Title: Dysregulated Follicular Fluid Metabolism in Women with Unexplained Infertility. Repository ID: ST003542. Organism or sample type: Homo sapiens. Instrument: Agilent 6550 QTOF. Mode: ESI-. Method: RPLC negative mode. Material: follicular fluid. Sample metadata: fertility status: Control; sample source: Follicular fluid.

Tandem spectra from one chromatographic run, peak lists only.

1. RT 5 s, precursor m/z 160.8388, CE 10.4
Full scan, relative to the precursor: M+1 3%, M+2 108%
mz,intensity
160.8409,100
160.8196,61
161.0687,5

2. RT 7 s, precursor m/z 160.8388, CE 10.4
mz,intensity
160.8374,100
143.8521,18
142.9879,14
118.0097,11

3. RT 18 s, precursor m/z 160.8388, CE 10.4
mz,intensity
160.8386,100
116.8844,12

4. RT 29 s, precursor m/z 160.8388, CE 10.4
mz,intensity
160.8389,100
129.8643,7

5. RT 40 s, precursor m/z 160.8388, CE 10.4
mz,intensity
160.8357,100
130.6196,46
143.8731,33

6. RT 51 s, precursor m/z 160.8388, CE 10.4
mz,intensity
160.8392,100
118.0136,22
118.9134,11
122.9860,2

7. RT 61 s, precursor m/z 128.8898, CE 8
mz,intensity
128.8898,100
128.8692,56
128.9917,5
129.0442,2

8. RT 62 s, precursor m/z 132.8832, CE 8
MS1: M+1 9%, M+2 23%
mz,intensity
132.8830,100

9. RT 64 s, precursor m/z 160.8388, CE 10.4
mz,intensity
160.8394,100
118.9231,16
127.8721,10

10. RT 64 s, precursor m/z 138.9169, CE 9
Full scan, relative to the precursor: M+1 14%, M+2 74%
mz,intensity
138.8630,100

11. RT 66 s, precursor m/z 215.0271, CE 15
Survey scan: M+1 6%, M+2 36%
mz,intensity
131.0097,100

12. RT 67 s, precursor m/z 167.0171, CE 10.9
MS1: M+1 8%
mz,intensity
167.0169,100
124.0119,92
100.0288,15
125.0061,11
123.0208,6

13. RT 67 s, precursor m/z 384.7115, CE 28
mz,intensity
150.8793,100
152.8837,57
152.8655,45
211.9915,29
104.9287,25
141.9888,24
154.8504,20
140.9130,17
315.9403,16
202.0127,13
206.9016,12
278.9636,12
154.8807,12
166.9233,11
270.7671,10
323.2874,9
260.8723,6
197.9352,5

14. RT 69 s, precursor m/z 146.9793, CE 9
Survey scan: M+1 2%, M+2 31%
mz,intensity
146.9803,100
146.9607,17

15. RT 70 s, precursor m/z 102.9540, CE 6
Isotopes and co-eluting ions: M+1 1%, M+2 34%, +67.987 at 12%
mz,intensity
103.0390,100
103.0248,19

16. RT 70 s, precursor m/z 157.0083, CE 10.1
mz,intensity
115.0035,100
112.8992,24
141.9337,21
136.9215,14
115.0289,8
118.0110,7
112.9177,4

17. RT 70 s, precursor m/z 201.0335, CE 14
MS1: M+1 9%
mz,intensity
145.0559,100
127.0491,19
105.0348,18
128.0103,12
109.0344,12
116.0474,11
129.0323,11
201.0346,9
118.9415,9
168.0228,8
107.0498,8
128.0305,6
115.0180,6
127.0701,5

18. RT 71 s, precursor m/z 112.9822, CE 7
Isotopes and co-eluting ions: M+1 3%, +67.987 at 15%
mz,intensity
113.0237,100
112.9798,92

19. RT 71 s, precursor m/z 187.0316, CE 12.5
mz,intensity
107.0468,100
108.0506,10
129.0471,6
115.0187,4
130.0524,4
114.9978,3
129.0282,3
109.0267,2
105.0349,2

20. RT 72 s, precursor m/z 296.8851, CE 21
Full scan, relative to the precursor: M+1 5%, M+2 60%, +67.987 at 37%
mz,intensity
237.0869,100
102.9546,39
239.0812,19
102.9387,18
186.9985,16
238.0865,15
107.0471,10
104.9465,10
103.0393,9
145.0499,7
115.0290,6
117.0352,6
186.9667,6
146.9825,5
129.0512,4
127.0404,4
118.0432,4
117.0516,4

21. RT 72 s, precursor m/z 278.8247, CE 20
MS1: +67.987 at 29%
mz,intensity
167.0191,100
154.0563,94
145.0423,73
237.0878,51
145.0624,40
166.9911,34
237.0632,34
129.0518,30
238.0926,27
129.0362,26
146.9845,25
127.0466,24
124.0153,22
186.0153,21
107.0342,17
115.0217,16
154.0842,16
146.0489,15

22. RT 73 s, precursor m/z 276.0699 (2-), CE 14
mz,intensity
187.0351,100
167.0174,82
157.0263,77
115.0177,53
217.0506,33
186.0471,24
148.9570,22
114.0217,21
278.9839,19
217.0085,19
278.0246,17
114.0047,16
278.0754,15
116.0518,14
103.0329,13
150.8867,13
115.0011,12
208.8366,12

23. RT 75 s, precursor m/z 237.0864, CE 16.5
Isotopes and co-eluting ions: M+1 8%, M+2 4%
mz,intensity
237.0846,100
106.9751,10
209.0737,3
207.0779,2
193.0282,2
235.0558,1
220.0821,1
195.0593,1
193.0569,1
190.0319,1

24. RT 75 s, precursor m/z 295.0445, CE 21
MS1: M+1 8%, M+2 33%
mz,intensity
237.0860,100
238.0898,9
239.0850,7

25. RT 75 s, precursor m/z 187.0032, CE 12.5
mz,intensity
107.0472,100
108.0510,10
105.0219,6
129.0516,6
129.0325,6
187.0027,6
108.0360,5
106.0403,4
115.0057,4
109.0516,3
107.0050,3
106.0202,3
119.0218,2

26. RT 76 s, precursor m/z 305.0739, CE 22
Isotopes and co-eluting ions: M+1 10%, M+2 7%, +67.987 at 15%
mz,intensity
237.0852,100
238.0902,19
239.0776,15
207.0781,10
238.0581,8
239.0525,6
145.0563,6
145.0416,5
104.9391,5
102.9383,4
165.9891,3
154.0610,3
163.0253,3
218.0627,3
169.0099,3
166.9918,2
109.9798,2
102.9509,2

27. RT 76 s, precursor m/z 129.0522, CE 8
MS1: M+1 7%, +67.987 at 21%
mz,intensity
129.0543,100

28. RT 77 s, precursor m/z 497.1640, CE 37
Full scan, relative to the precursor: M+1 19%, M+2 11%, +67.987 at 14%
mz,intensity
237.0858,100
238.0858,8
239.0825,3

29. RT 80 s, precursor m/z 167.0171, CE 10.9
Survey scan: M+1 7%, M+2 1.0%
mz,intensity
124.0098,100
124.9983,25

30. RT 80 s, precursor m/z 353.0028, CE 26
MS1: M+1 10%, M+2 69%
mz,intensity
237.0860,100
238.0855,11
176.8966,9
295.0458,7
236.8546,6
238.0572,6
178.8668,4
187.0051,4
239.0775,4
278.0636,4
234.8297,4
156.9853,3
297.0491,3
295.0081,3
173.0904,3
236.8260,3
250.9576,3
203.9924,3

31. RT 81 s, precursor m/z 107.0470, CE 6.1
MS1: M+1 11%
mz,intensity
107.0441,100
106.0400,8
106.0185,7

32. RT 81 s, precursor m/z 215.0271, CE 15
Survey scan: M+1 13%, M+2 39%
mz,intensity
201.0085,100
137.0603,47
111.0021,46
125.8641,46
127.8648,45
127.8562,35
166.9909,30
199.9935,27
199.9783,23
194.9777,23
160.8661,21
137.0805,20
146.0741,20
158.0821,19
154.0974,19
186.9714,18
133.0621,16
200.9842,16

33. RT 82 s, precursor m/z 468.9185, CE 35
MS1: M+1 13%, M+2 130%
mz,intensity
237.0851,100
238.0909,16
295.0421,15
236.8495,13
234.8541,11
176.8976,9
234.8219,7
152.8797,7
150.8858,5
176.8772,5
294.8080,4
297.0392,3
214.8246,3
169.0988,3
193.0601,3
154.9197,3
260.8326,2
299.0403,2

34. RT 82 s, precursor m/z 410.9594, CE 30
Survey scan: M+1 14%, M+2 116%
mz,intensity
237.0879,100
237.0591,26
236.8470,13
234.8561,6
295.0414,6
238.0839,5
236.8205,5
152.8852,4
176.8988,4
176.8747,4
239.0673,4
154.9160,3
239.0467,3
178.8956,3
167.0168,2
234.8291,2
106.9705,2
314.0301,2

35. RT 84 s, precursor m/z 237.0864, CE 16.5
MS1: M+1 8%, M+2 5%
mz,intensity
237.0863,100
106.9675,7
104.0834,4
178.8633,3
108.9934,3
108.9607,3
119.9848,2
180.0516,1
201.9489,1
137.0140,1
179.0345,1
181.9066,1

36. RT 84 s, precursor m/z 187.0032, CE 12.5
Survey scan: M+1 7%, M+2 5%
mz,intensity
107.0473,100
108.0503,17
187.0020,12
108.0339,5
106.0403,4
129.0540,3
131.0415,2
109.0079,2
109.0299,2

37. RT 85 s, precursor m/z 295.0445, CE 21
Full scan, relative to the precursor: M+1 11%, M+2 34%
mz,intensity
237.0852,100
238.0854,10
239.0890,7
118.9358,3
178.8785,2
260.8671,2
136.0018,2
179.0104,2
126.9061,2

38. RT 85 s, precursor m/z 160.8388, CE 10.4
mz,intensity
160.8378,100
103.0534,32
118.0285,24
135.0059,21
147.0306,19
103.0318,11
115.1039,8

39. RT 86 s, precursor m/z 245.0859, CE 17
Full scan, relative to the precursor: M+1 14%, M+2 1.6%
mz,intensity
203.0788,100
116.0336,92
116.0463,89
187.0006,73
165.0885,66
107.0462,54
159.0883,29
166.0930,24
119.0484,17
142.0416,17
188.0073,15
130.0477,14
108.0312,13
164.0531,13
145.0979,12
108.0032,12
117.0509,12
165.0526,11

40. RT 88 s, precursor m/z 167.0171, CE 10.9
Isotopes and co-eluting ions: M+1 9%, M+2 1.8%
mz,intensity
124.0142,100
167.0202,100
124.0013,62
122.8856,18
135.9005,18
125.0061,14
108.0322,11
150.0098,10

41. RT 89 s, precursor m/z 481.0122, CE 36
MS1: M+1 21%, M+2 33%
mz,intensity
207.0365,100
117.9652,57
109.0006,34
101.9452,30
116.0364,21
109.9889,21
208.0109,20
176.0170,20
116.0228,20
163.0468,19
119.9588,14
186.9915,13
177.0270,12
108.0431,12
337.1669,11
137.0163,10
177.0021,10
104.0043,10

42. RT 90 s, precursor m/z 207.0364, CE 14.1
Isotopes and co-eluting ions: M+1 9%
mz,intensity
105.0206,100
131.0128,98
173.0847,91
135.9293,90
127.8646,90
132.0212,89
121.0405,86
170.8506,84
173.0977,77
119.0154,76
143.0477,74
133.0304,67
104.9994,64
162.8368,62
207.0367,61
110.9212,61
107.0104,59
176.0001,59

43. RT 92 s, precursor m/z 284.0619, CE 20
mz,intensity
116.0358,100
104.0339,34
117.0254,29
117.0405,28
115.0291,15
167.0188,10
253.0489,9
165.0124,8
216.9809,7
167.0076,6
105.0286,6
207.0615,6
170.8840,5
226.0185,5
158.9983,5
104.9793,5
131.0168,5
132.9818,4

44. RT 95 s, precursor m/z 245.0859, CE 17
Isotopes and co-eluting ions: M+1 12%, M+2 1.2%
mz,intensity
116.0355,100
203.0771,97
116.0463,77
165.0868,57
142.0415,22
204.0814,21
160.0637,18
187.9723,16
107.0508,15
166.0940,15
245.0893,14
117.0498,14
108.0033,12
183.1012,11
228.9882,10
176.9964,9
142.0632,9
202.1063,9

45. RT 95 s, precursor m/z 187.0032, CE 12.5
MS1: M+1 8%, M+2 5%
mz,intensity
107.0484,100
187.0003,10
108.0516,9
131.0450,5
105.0311,5
109.0505,4
108.0377,4
123.0719,4
129.0295,4
109.0297,3
131.0699,2
106.0437,2

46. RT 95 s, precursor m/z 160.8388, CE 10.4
mz,intensity
118.0287,100
160.8395,78
106.0278,49
103.0513,34
117.0020,28
118.0059,24
101.0172,22

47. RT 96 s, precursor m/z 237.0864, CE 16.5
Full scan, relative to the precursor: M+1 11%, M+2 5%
mz,intensity
237.0849,100
158.9221,6
109.0379,5
117.9913,4
180.8625,4
200.9150,3
167.0447,3
150.0312,3
106.9769,3
208.0802,3
132.1404,3
110.9039,3
179.0531,3
134.0359,3
152.0124,2
194.8950,2
193.0667,2
134.0655,2

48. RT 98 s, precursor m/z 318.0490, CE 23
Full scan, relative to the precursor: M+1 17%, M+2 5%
mz,intensity
116.0346,100
119.0130,46
115.0236,38
145.0578,36
117.0294,33
166.0159,29
201.0150,28
138.0142,27
151.0020,26
146.8537,26
149.9966,25
138.9254,22
199.0001,20
107.0315,20
200.9783,20
232.0330,19
219.9920,19
148.9878,18

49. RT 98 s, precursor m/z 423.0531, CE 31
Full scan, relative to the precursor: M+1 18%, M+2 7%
mz,intensity
116.0356,100
207.0404,45
163.0475,36
106.0283,26
108.9801,24
137.0048,23
207.0080,22
176.0170,21
118.0226,19
208.0388,19
109.0024,16
104.0380,15
115.0232,15
132.0312,13
165.0082,13
143.0334,12
150.0012,12
113.9938,11

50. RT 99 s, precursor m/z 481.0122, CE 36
mz,intensity
207.0356,100
117.9661,57
101.9520,56
176.0192,40
208.0190,21
132.0321,21
206.9994,19
208.0406,18
137.9712,16
122.0040,15
119.9615,15
109.0011,15
133.0412,13
116.0361,13
166.9412,13
202.9961,12
110.0035,12
124.0365,11

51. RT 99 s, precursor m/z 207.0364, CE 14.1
mz,intensity
106.0182,100
163.0468,58
105.0200,55
105.0001,49
166.9278,49
131.0228,48
127.8506,47
163.0279,46
127.8761,39
125.8680,39
172.8777,39
132.0239,32
162.8412,24
180.9966,14
118.0286,14
121.0594,10

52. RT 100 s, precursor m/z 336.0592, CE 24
mz,intensity
108.9948,100
163.0237,80
165.0089,76
162.8370,60
184.0088,59
106.0135,57
175.0684,55
234.0532,50
188.8239,50
108.0352,46
136.0474,44
127.9981,43
100.8634,39
137.9800,38
248.0191,36
192.9990,36
146.8618,35
261.8236,34

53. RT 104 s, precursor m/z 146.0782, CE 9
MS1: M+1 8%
mz,intensity
129.0483,100
144.0235,45
121.9919,34

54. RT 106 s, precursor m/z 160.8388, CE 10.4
mz,intensity
160.8406,100
118.0248,22
131.8320,21
142.9931,11
134.0437,10

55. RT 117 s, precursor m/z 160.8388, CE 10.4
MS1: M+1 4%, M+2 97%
mz,intensity
160.8381,100
118.9953,25
151.5083,4

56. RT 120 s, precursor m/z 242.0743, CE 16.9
mz,intensity
168.0392,100
242.0752,39
152.9874,28
153.9956,10
186.8667,7
169.0084,6
148.0503,5
123.0054,5
196.9734,5
116.0250,4
164.9900,4
113.9030,4
169.0424,4
159.0893,3
203.0777,3
216.9680,3
199.1324,3
180.9686,2

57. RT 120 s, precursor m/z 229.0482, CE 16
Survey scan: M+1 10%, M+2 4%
mz,intensity
149.0929,100
229.0512,24
150.0993,13
170.8783,12
151.0740,5
176.8618,4
134.0723,4
194.8465,3
183.9713,3
150.0623,3
212.8791,3
170.8575,3
194.8860,3
172.8778,3
196.8950,3
116.9868,3
131.0543,2
210.9568,2

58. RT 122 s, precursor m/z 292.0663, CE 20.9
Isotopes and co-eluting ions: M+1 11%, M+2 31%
mz,intensity
242.0742,100
168.0400,72
152.9891,25
243.0815,10
244.0785,7
169.0409,7
243.0469,6
237.0900,5
187.0047,5
176.8948,4
108.9899,4
193.1235,3
244.0503,3
237.0647,3
170.9765,3
171.0058,2
125.0393,2
153.9850,2

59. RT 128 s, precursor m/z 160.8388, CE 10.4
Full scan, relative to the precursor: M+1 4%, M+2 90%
mz,intensity
160.8358,100
125.8713,56
116.9228,9
109.2374,5

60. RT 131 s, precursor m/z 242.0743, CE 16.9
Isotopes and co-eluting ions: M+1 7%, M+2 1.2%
mz,intensity
168.0389,100
152.9803,32
152.9892,29
242.0766,28
203.0811,27
165.0706,11
170.9977,11
203.0381,10
181.1278,10
186.8537,8
170.0430,7
184.9246,7
146.9381,6
128.0337,5
146.8565,5
223.0166,4
134.8886,4
127.1074,4

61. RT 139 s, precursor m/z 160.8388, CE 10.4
mz,intensity
160.8348,100
160.8079,19
161.0798,3

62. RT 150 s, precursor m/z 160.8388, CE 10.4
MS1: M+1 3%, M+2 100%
mz,intensity
160.8368,100
118.0159,27
102.9969,17
116.9266,15

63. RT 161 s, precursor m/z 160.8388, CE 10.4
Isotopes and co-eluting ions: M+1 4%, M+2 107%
mz,intensity
160.8363,100
116.9115,14
143.8528,12
118.0274,9

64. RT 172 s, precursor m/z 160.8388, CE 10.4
mz,intensity
160.8400,100
118.9232,17
125.8704,8

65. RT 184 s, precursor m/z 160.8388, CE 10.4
mz,intensity
160.8394,100
124.8829,18
131.0056,17
143.8525,16
118.0133,8

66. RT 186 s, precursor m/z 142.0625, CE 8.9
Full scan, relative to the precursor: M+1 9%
mz,intensity
142.0643,100
116.0429,9
114.0126,8
117.0584,6
118.0513,5
140.0442,4
101.0516,2

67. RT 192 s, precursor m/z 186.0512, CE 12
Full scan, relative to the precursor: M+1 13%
mz,intensity
142.0621,100
116.0393,18
107.0475,11
143.0592,10
101.0273,7
140.0204,5
109.0297,4
168.8362,3
125.8719,3
145.8890,3
140.0406,2
167.8513,2

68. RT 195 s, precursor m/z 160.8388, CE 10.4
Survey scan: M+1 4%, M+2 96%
mz,intensity
160.8390,100

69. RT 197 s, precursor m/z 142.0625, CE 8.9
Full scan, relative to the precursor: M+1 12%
mz,intensity
142.0649,100
116.0483,16
117.0378,10
140.0479,8
117.0561,4
117.0773,1

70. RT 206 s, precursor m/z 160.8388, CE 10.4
mz,intensity
160.8388,100
118.0248,23

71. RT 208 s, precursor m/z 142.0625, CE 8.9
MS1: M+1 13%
mz,intensity
142.0629,100
116.0097,9
140.0185,8
140.0521,6
116.0474,6

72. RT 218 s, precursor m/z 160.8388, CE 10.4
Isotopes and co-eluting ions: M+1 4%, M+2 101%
mz,intensity
160.8402,100
147.9020,5

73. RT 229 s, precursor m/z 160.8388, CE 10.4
mz,intensity
160.8381,100
118.0135,14

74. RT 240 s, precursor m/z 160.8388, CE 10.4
mz,intensity
160.8384,100
160.8227,48
